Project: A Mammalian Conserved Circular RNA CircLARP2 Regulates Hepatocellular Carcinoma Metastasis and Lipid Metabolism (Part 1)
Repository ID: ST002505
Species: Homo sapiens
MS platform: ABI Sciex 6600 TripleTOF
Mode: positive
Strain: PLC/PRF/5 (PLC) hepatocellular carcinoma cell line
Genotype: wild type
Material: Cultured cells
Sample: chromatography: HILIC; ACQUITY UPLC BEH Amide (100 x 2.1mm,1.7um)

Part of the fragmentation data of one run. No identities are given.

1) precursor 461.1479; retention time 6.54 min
461.143/500,
443.153/999,
443.114/500,
443.058/500,
431.148/500,
431.139/999,
266.091/500,
176.003/500

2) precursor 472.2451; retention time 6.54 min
472.241/999,
371.225/150,
357.184/150,
329.177/150,
322.137/150,
153.095/150,
116.067/150,
104.048/150,
70.067/300,
44.048/150

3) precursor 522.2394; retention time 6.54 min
367.110/999,
367.067/500,
367.048/500,
319.143/500,
214.107/500,
204.086/500,
200.042/500,
186.112/500,
126.052/500

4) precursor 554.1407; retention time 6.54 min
536.214/201,
399.071/401,
377.104/803,
377.093/602,
377.077/999,
200.042/803,
200.028/602

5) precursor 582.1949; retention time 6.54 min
540.214/200,
462.124/200,
427.026/200,
426.989/599,
405.152/799,
405.126/400,
405.075/200,
405.056/400,
405.016/999,
404.996/400,
397.136/200,
397.105/400,
389.046/400,
263.144/200,
256.132/200,
251.961/200,
246.125/200,
200.038/200,
70.066/200

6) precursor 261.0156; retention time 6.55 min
196.996/333,
142.047/333,
130.057/666,
104.107/333,
86.099/999,
84.049/333

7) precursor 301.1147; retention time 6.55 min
240.217/500,
169.070/500,
169.061/999,
153.026/500,
152.045/500

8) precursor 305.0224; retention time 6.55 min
124.937/999

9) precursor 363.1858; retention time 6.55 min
363.181/999,
266.104/999,
231.048/500,
217.120/500,
175.090/500,
170.064/500,
164.025/500,
160.092/500,
159.105/500,
120.003/500,
116.052/500,
115.090/500,
112.086/500,
70.063/500,
60.056/500

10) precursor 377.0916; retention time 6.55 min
200.043/999

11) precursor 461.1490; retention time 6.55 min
443.123/500,
443.061/999,
386.036/500,
332.107/500,
164.928/500

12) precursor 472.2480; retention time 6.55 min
472.250/999,
375.201/171,
375.182/171,
357.175/171,
313.193/171,
200.039/171,
157.104/171,
104.057/342,
70.063/171

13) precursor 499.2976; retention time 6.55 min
200.031/500,
104.047/999

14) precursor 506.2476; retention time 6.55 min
133.050/999

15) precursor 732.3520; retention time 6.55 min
732.848/250,
732.365/999,
732.296/500,
732.258/250,
732.228/250,
732.144/250,
731.859/250

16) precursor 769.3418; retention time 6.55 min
769.417/333,
769.362/333,
769.350/666,
769.327/999,
769.288/666,
769.214/333

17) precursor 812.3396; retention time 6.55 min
713.947/999,
216.018/999

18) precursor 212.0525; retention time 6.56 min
68.046/999

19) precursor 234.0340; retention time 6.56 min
173.084/500,
155.071/999,
123.050/999,
111.042/500,
110.063/500,
104.989/500,
86.985/500,
83.058/500,
56.047/500

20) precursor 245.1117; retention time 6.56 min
184.101/250,
86.058/999,
70.060/250,
58.064/250

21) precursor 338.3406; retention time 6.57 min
177.159/500,
160.038/999,
121.098/500,
113.095/500,
97.107/999,
97.095/500,
85.095/999,
83.080/500,
81.068/500,
71.084/500,
69.066/500,
67.055/500

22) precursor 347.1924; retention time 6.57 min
276.169/333,
226.062/333,
199.108/333,
192.067/666,
178.052/333,
147.108/333,
130.076/333,
129.097/333,
84.080/999,
44.047/333

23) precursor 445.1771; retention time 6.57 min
427.174/666,
427.162/999,
415.166/666,
401.182/333,
269.116/333,
256.022/666,
238.003/333,
195.992/666,
160.040/666

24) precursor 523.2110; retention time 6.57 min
523.209/999,
377.079/250,
70.062/250

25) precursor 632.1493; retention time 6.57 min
473.145/250,
473.124/500,
473.102/500,
473.081/250,
407.219/250,
398.097/250,
398.072/250,
298.042/999,
298.028/250,
223.032/749,
223.015/500,
200.035/250,
160.040/250

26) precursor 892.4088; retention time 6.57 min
892.889/78,
892.852/78,
892.797/156,
892.755/78,
892.566/78,
892.436/700,
892.406/999,
892.323/156,
892.218/78,
892.058/78

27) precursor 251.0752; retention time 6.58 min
216.111/333,
205.047/333,
164.029/333,
164.011/333,
148.005/333,
146.004/333,
118.018/333,
118.004/333,
103.034/333,
102.011/999,
90.019/333,
84.046/333,
82.025/333,
81.030/333,
72.077/333,
59.048/666

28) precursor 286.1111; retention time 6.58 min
215.056/999,
197.042/666,
167.026/333,
155.042/333,
151.047/333,
151.030/666,
141.056/333,
136.082/333,
127.036/333,
125.016/666,
123.039/333,
121.035/333,
115.036/333,
113.023/333,
109.020/333,
103.039/666,
99.040/333,
85.026/333,
81.035/666,
72.075/333,
70.062/333

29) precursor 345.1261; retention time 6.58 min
300.103/500,
246.178/500,
244.077/500,
226.072/999,
175.113/500,
163.075/500,
156.069/500,
142.044/500,
110.074/999

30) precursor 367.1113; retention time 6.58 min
367.115/322,
323.086/80,
323.071/40,
323.061/40,
321.051/40,
294.048/40,
279.091/40,
279.077/40,
277.083/80,
277.057/60,
262.067/80,
260.044/40,
250.062/100,
233.024/40,
205.061/40,
196.011/40,
188.038/40,
188.019/40,
185.027/40,
178.987/40,
178.052/40,
170.020/40,
168.005/999,
166.992/40,
165.993/120,
150.988/20,
150.973/60,
146.022/80,
141.002/40,
140.991/40,
138.974/40,
116.067/20,
105.002/40,
104.988/40,
104.000/20,
70.067/40

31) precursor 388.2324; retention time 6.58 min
388.234/999,
371.181/500,
367.099/500,
299.213/500,
228.184/999,
196.143/500,
168.005/999,
136.023/500,
129.109/500,
129.096/500,
129.051/999,
111.042/500,
101.059/999,
89.056/999

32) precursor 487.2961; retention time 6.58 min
487.301/999,
470.249/333,
389.056/333,
70.061/333

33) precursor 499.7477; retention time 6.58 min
482.282/999,
207.082/999,
104.057/999,
104.051/999

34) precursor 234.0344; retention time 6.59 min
155.061/999,
123.052/999,
111.038/999,
84.079/999,
83.044/999

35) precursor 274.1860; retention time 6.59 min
170.003/333,
167.985/333,
166.063/666,
152.975/333,
140.977/333,
121.020/333,
115.090/666,
104.114/333,
104.107/666,
86.093/333,
70.067/999

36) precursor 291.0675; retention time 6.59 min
187.058/999,
169.048/500,
130.044/500,
102.050/500,
84.048/999,
84.038/500,
74.058/500

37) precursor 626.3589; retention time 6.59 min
582.374/500,
582.340/999,
582.309/500,
471.005/500,
449.041/500,
409.951/500,
393.075/500,
216.003/500

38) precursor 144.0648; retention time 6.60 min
84.077/999,
58.063/999

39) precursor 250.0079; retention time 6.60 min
214.103/333,
204.064/333,
204.044/333,
162.021/333,
147.024/333,
130.052/666,
117.022/333,
117.013/333,
116.016/666,
101.023/999,
100.024/333,
100.017/999,
97.028/333,
84.042/333

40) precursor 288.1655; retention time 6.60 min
156.074/999,
84.075/999,
72.077/999,
70.061/999
